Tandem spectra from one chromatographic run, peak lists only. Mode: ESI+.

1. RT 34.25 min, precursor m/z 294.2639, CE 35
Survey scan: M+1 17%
m/z	RA
249.0861	999

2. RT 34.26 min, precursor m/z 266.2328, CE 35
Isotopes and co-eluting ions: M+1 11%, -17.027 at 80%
m/z	RA
166.0372	98
167.0286	34
174.0059	64
202.0993	498
203.1854	21
221.1410	34
223.0300	22
238.0181	999
238.9611	39
249.1537	100
257.7336	44

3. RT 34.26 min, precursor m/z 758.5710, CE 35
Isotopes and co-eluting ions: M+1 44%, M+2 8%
m/z	RA
249.2922	59
265.1311	105
281.3164	74
443.2704	297
478.3965	395
496.3104	999
502.2174	327
502.9036	41
520.3188	177
526.2028	198
575.6336	161
596.4175	29
645.9360	63
705.0060	278
740.3398	102

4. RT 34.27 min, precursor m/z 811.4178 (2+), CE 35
m/z	RA
666.4034	131
680.3088	466
681.0029	97
722.9866	133
728.3987	36
736.9189	999
737.9111	44
788.3360	127
789.0165	64
793.6469	62
794.4505	33
802.0986	33
995.4421	33
1065.5588	26
1066.4911	62
1164.4656	59
1165.5227	148
1166.5725	49
1221.6135	29
1222.5321	56
1223.5159	21

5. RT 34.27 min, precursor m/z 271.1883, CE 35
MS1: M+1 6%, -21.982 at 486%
m/z	RA
79.0040	38
81.0638	22
115.0819	93
123.1228	308
131.0863	455
139.1329	145
147.1677	174
150.9974	146
161.1730	41
167.1169	201
169.1883	75
189.0361	113
193.2051	22
197.1887	171
199.1649	76
211.1002	35
212.9298	154
225.0843	23
225.9134	99
228.1602	80
229.8209	59
234.9429	108
243.2955	370
253.1381	999
254.2720	146

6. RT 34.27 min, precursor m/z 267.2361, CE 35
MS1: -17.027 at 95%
m/z	RA
83.0299	135
113.0090	48
165.9651	94
167.0621	140
168.0313	69
173.9914	98
183.9350	43
190.8933	56
197.0216	152
202.1563	53
203.0932	152
204.0323	299
205.0532	46
207.0870	92
211.0858	132
222.2665	86
223.0244	130
225.1621	143
226.2267	120
231.1010	124
231.7346	56
235.1924	78
238.9960	735
239.9950	494
249.0814	999
250.0563	781
250.9311	150
258.2634	194

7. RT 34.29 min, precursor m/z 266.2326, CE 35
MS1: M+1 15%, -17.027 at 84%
m/z	RA
138.0875	28
167.1407	46
174.0832	94
194.8315	23
202.0560	605
230.0654	40
237.9609	999
239.0112	49
249.1681	854
251.2204	26

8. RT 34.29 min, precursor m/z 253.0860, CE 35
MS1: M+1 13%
m/z	RA
102.9347	22
123.0046	25
129.1582	143
151.0633	999
152.0763	80
157.1354	40
167.0991	21
169.1783	23
179.0826	40
185.1725	30
197.2016	33
238.2062	234
239.1243	52

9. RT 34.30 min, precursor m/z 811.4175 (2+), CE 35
m/z	RA
666.1765	107
666.8555	32
679.8392	60
680.4755	413
681.4125	27
723.0990	111
728.0583	50
736.9642	999
788.5338	179
793.6971	82
794.5343	31
994.3851	22
995.4460	35
1065.4534	26
1066.4878	64
1067.5676	28
1164.5513	59
1165.5081	145
1166.5614	40
1221.5740	31
1222.5109	65
1223.6189	20

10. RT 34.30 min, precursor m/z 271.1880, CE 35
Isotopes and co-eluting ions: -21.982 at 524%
m/z	RA
109.1263	30
129.0181	48
137.1752	67
141.1689	71
145.1656	69
166.9317	23
173.1699	88
178.8056	34
184.9698	74
186.0809	95
198.9727	24
204.8253	33
225.2383	112
229.1995	165
235.2545	44
239.0736	75
243.1967	50
249.3157	36
253.0995	999
256.2775	48
261.8452	123

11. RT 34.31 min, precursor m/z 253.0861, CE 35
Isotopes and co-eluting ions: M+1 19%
m/z	RA
129.0483	67
151.0108	999
152.0719	71
167.1655	58
184.9745	29
197.2104	61
225.1536	54
226.1794	21
238.1186	158
239.1473	31

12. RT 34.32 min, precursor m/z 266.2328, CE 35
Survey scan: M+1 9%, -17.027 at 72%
m/z	RA
138.0650	40
166.0607	171
167.1031	82
174.0281	46
202.0752	561
203.0715	26
222.9120	31
225.0210	25
237.9879	999
248.1102	100
249.0520	21

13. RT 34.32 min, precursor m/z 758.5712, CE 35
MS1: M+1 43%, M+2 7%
m/z	RA
281.3296	121
428.8189	166
443.3307	153
478.2881	544
480.1886	153
496.3898	875
498.3886	50
501.3870	67
502.4085	999
572.5779	76
575.2883	30
668.4109	107
670.4511	145
740.4892	401

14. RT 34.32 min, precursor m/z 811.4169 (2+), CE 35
m/z	RA
666.2339	84
667.0302	33
679.8015	56
680.4540	422
681.3453	47
722.9500	158
728.0643	30
736.9228	999
737.9849	29
788.4982	206
789.3648	26
793.6934	70
794.4724	21
802.1961	42
995.4885	29
1065.4371	28
1066.4183	54
1067.4629	21
1164.4707	70
1165.5494	129
1166.4592	42
1221.4349	21
1222.4445	56
1223.5201	22

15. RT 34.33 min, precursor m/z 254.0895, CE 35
m/z	RA
79.9666	35
129.1135	120
131.0848	24
151.0953	999
152.1713	983
153.0695	46
167.2149	33
168.1606	128
169.1554	37
170.1528	67
171.1466	40
183.2092	27
195.2000	24
198.1706	65
218.1287	29
239.1720	349
240.1753	90

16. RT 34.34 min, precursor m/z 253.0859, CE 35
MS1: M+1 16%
m/z	RA
129.1404	29
151.0883	999
151.9375	42
167.1476	24
197.2141	62
225.2436	145
238.0950	90
251.1685	32

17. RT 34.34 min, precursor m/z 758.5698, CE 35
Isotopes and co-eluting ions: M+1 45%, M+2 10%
m/z	RA
380.0322	221
394.3066	84
426.4492	63
478.4911	523
486.4717	123
496.3444	999
501.3408	72
502.4266	815
519.0584	179
520.0498	254
575.8826	163
582.4262	410
584.5381	171
602.6407	85
660.4664	159
699.5645	166
722.6816	195
723.4147	49
738.0633	171
740.7250	122
749.0910	353

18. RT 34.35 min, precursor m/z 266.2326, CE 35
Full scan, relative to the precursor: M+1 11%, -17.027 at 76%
m/z	RA
165.9703	120
167.0654	93
174.0930	61
195.1257	33
201.9865	464
221.2117	25
222.9391	45
230.2024	25
238.0679	999
248.2155	163

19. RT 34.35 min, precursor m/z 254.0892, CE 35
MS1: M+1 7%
m/z	RA
129.1073	62
130.1490	143
133.1571	38
148.1632	28
151.1146	804
152.1059	999
153.1246	87
166.0343	50
168.0991	33
180.0917	75
186.1991	77
198.2182	198
210.9801	44
226.1834	207
239.0271	178
239.9437	71

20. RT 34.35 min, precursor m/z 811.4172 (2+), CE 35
m/z	RA
666.1796	98
666.9745	51
680.3847	582
681.3905	75
723.0677	185
728.0745	70
736.7968	999
737.5004	335
788.5220	218
793.6159	97
794.5276	27
802.0160	40
994.5727	24
995.5433	37
1065.5264	24
1066.5726	86
1067.5634	31
1164.5743	90
1165.4989	178
1166.4376	66
1221.5784	42
1222.5562	87
1359.6547	23

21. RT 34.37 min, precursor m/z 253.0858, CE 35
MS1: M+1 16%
m/z	RA
129.1284	120
130.0131	39
151.1374	999
152.1941	114
179.1349	35
197.1345	28
225.2865	89
238.1783	171
239.0570	123

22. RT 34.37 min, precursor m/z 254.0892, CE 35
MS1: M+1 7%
m/z	RA
95.0204	23
106.0407	44
121.9165	88
123.0702	24
129.0427	113
130.1542	145
142.1248	27
151.1061	999
152.1318	978
168.1082	32
172.1530	24
191.2316	44
197.7764	50
209.0324	45
226.1699	92
239.1291	180
240.2003	42

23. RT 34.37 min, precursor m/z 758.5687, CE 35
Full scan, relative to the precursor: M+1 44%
m/z	RA
325.2028	47
451.9212	87
478.3812	405
496.3750	999
502.4859	498
551.8088	164
575.4438	235
577.7004	43
596.5362	67
740.5299	140

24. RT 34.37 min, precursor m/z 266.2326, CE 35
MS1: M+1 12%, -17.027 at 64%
m/z	RA
138.0791	21
166.0346	92
167.0242	72
174.0163	49
195.1335	28
201.9770	522
238.0184	999
239.2506	21
248.2432	50

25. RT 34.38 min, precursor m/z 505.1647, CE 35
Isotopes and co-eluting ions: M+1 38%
m/z	RA
184.2185	82
249.2244	20
253.1561	999
262.3094	23
292.1530	25
297.2710	30
304.3328	62
308.1187	102
343.3615	21
346.1123	30
363.4432	31
379.9554	78
391.2500	43
398.6819	47
406.8996	33
419.1970	44
434.2867	21
442.4072	21
445.0345	52
447.1742	38
454.8597	70
469.3347	60
473.1107	40
477.1731	21
484.8138	62
486.3374	31
487.3847	186
489.2204	40

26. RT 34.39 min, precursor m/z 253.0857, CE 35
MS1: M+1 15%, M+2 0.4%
m/z	RA
129.0924	50
151.0206	999
152.1236	50
165.0951	26
167.1491	33
169.1987	32
179.1782	59
197.1154	47
238.1442	106
239.0589	57

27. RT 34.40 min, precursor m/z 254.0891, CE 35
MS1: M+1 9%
m/z	RA
102.1142	23
103.1214	136
119.9767	25
128.9969	62
130.0241	107
151.1197	879
152.0591	999
156.1755	37
167.0329	22
168.1040	65
172.0316	44
179.1297	34
184.1111	41
198.1632	113
225.2027	107
226.1110	77
239.1262	266
240.2713	78
252.2854	45

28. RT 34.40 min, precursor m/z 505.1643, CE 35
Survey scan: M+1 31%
m/z	RA
174.9854	49
183.8896	109
194.8137	81
205.1787	44
233.2493	44
246.2612	79
249.0494	118
253.2102	999
258.9584	51
272.2905	35
339.0827	87
342.1781	59
343.2013	98
347.2467	74
379.8878	122
381.4609	34
386.9750	53
427.2041	62
431.1616	35
431.9767	101
434.0618	77
434.6628	146
445.3960	359
449.5280	76
469.3992	168
480.1094	176
485.7146	78
487.1002	198

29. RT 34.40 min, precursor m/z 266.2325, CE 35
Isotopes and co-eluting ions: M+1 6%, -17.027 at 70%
m/z	RA
138.1167	23
166.0351	114
167.0564	35
174.1413	59
194.8102	41
202.0224	462
203.0338	33
223.0378	30
238.0429	999
248.1991	25

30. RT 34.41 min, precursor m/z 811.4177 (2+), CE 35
m/z	RA
308.1389	21
666.3292	122
680.3959	504
722.5191	38
723.1196	83
727.7054	27
728.5732	25
736.9172	999
737.8904	50
788.4902	186
793.6573	60
801.8436	21
802.4926	33
995.4853	27
1065.4313	34
1066.5496	47
1067.5490	25
1164.5709	60
1165.5002	133
1166.5061	53
1222.4895	51

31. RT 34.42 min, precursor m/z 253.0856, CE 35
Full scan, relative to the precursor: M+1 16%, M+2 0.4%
m/z	RA
129.0935	105
151.0221	999
152.1617	35
179.0946	32
183.0937	24
197.1897	110
225.1539	77
226.0724	21
238.0808	164
239.1749	72

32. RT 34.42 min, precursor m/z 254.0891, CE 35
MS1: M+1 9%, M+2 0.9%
m/z	RA
95.0692	39
128.9061	42
130.1176	126
151.0685	902
151.9635	999
165.9880	22
168.1237	124
180.1849	44
184.9923	48
186.1633	65
198.1175	62
226.2418	193
235.2719	35
239.1032	199
240.1521	70

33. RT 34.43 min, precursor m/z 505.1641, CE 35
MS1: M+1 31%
m/z	RA
179.0459	577
238.9684	253
253.2709	999
274.2122	174
279.2253	580
310.2079	441
356.9301	432
363.2918	276
371.1137	346
376.9985	900
379.4373	225
431.4375	147
434.7023	181
444.1741	67
445.1748	727
449.2400	852
458.9124	474
461.8403	93
467.6698	188
473.1331	949
487.8036	345
500.3147	280

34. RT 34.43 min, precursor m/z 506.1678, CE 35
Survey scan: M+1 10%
m/z	RA
184.2084	22
253.0809	999
254.0652	885
360.3055	23
379.6530	32
398.9051	22
406.3579	21
423.7509	35
432.7900	94
442.3265	39
488.2878	49

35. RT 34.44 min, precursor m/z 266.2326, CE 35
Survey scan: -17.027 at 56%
m/z	RA
137.9014	62
166.1319	149
167.1406	47
174.1896	63
201.9943	522
223.0415	35
238.0614	999

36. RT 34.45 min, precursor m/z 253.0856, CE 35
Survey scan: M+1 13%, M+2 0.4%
m/z	RA
129.1001	159
151.1173	999
152.1150	33
185.1291	39
197.0218	64
210.1772	58
225.1586	120
237.9378	91
239.2268	124

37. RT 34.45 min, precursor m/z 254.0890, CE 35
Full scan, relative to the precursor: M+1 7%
m/z	RA
129.1522	71
130.0472	82
151.0306	999
152.1183	764
153.0944	68
168.0221	49
179.1524	45
180.0223	22
186.1185	125
198.1271	91
239.2213	260

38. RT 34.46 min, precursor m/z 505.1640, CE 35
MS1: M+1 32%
m/z	RA
183.1619	228
184.1327	308
185.1476	160
231.0521	503
249.2090	543
253.1270	361
274.8043	357
305.2268	150
313.3630	327
316.9775	339
318.1189	196
333.4030	167
343.2096	395
349.0015	934
351.3297	590
377.2472	173
385.4298	193
388.2069	252
428.8409	408
430.9787	230
431.7719	191
441.3163	257
445.2957	643
456.9962	212
459.3859	395
465.0876	317
492.8495	390
495.8867	999

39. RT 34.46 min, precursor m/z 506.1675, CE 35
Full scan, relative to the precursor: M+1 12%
m/z	RA
184.1764	26
253.1546	999
254.1460	816
433.0361	73
444.8763	59
487.5108	37
488.4441	23

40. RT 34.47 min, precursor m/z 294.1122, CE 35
m/z	RA
117.0485	47
173.1542	24
249.0594	999
252.8896	38
272.0199	34
273.1157	182
276.2299	177
290.2761	39

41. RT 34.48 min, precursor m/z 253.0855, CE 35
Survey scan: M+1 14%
m/z	RA
94.9392	21
103.0572	34
151.1069	999
152.1496	35
153.1990	21
179.0117	20
185.1533	49
225.0699	76
238.0038	93
239.1525	48
251.1173	32

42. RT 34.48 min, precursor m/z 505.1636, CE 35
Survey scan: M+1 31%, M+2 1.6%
m/z	RA
223.1235	84
229.0953	124
239.1867	130
252.9927	538
254.2393	72
257.8555	108
283.2599	72
299.0008	173
307.1328	207
315.0521	152
319.3136	312
337.1697	136
340.2729	139
377.1496	367
404.3262	265
407.3517	78
431.7586	639
444.7345	378
445.5111	209
449.5105	211
487.4246	999
488.2500	217

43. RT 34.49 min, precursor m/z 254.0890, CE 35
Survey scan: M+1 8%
m/z	RA
103.0199	28
103.9527	26
109.1009	28
129.0068	130
130.0330	97
148.1863	20
151.1285	999
152.1158	807
153.0530	40
180.2311	30
183.2091	27
185.1341	62
186.0936	52
197.1818	24
198.2316	87
211.1219	33
226.1668	140
227.1580	36
239.2485	266
240.1208	30

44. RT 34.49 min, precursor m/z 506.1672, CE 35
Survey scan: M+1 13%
m/z	RA
253.0692	860
254.1902	999
423.9989	62
487.4136	21
488.3649	21

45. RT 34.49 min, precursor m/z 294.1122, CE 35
m/z	RA
161.8238	25
172.9637	42
249.0351	999
272.8474	321
276.1342	197
277.2408	65
279.2424	29
281.9888	71

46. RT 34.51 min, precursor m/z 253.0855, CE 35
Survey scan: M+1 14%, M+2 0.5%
m/z	RA
95.0912	21
103.0803	23
105.0426	29
147.1565	36
151.0658	999
151.9343	87
166.9130	29
197.1699	90
225.2533	96
238.0959	128
239.1426	47

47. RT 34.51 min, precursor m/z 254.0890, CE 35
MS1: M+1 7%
m/z	RA
96.0755	22
103.0669	20
130.0370	55
151.1291	999
152.0928	893
153.0585	75
168.1673	82
169.0351	35
179.0553	38
180.2257	38
208.2553	41
226.2789	132
239.2155	114
240.0721	42

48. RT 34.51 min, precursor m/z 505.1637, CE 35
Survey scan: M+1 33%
m/z	RA
169.2094	57
184.0483	298
213.0985	143
227.7934	42
233.1497	47
249.2123	319
251.0030	100
253.1537	999
277.0659	94
279.1154	173
305.6670	117
307.1780	42
309.9535	39
325.8917	216
343.2002	56
353.0871	77
375.3971	76
377.2849	175
379.3115	77
407.3111	151
435.0877	63
444.2757	201
445.5013	103
446.5047	347
455.1286	186
467.1013	336
475.4137	94
487.2448	467

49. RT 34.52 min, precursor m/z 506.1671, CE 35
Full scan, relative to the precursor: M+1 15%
m/z	RA
184.1475	51
213.0239	24
249.1852	23
250.2890	22
253.1017	921
254.1100	999
263.0522	23
278.2603	22
306.1696	29
309.2405	31
321.0519	26
344.2366	39
353.8008	48
368.6801	24
371.9940	29
396.3645	25
435.6611	70
445.5409	51
461.9813	20
467.8101	44
478.4488	47
496.4639	29

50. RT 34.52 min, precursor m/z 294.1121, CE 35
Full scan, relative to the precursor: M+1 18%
m/z	RA
249.1562	999
276.1772	107

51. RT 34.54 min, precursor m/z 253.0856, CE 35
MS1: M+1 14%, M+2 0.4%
m/z	RA
129.1416	102
150.9937	999
152.1301	55
167.1851	33
181.9924	34
194.1827	21
197.2354	64
225.2128	41
237.9881	147
239.1049	36

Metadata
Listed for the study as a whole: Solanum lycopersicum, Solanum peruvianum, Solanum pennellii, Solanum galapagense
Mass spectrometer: LTQ-FT (Thermo Fisher Scientific)
Sample: cultivar: LA1589; organism: Solanum pimpinellifolium; tissue: fruit
Data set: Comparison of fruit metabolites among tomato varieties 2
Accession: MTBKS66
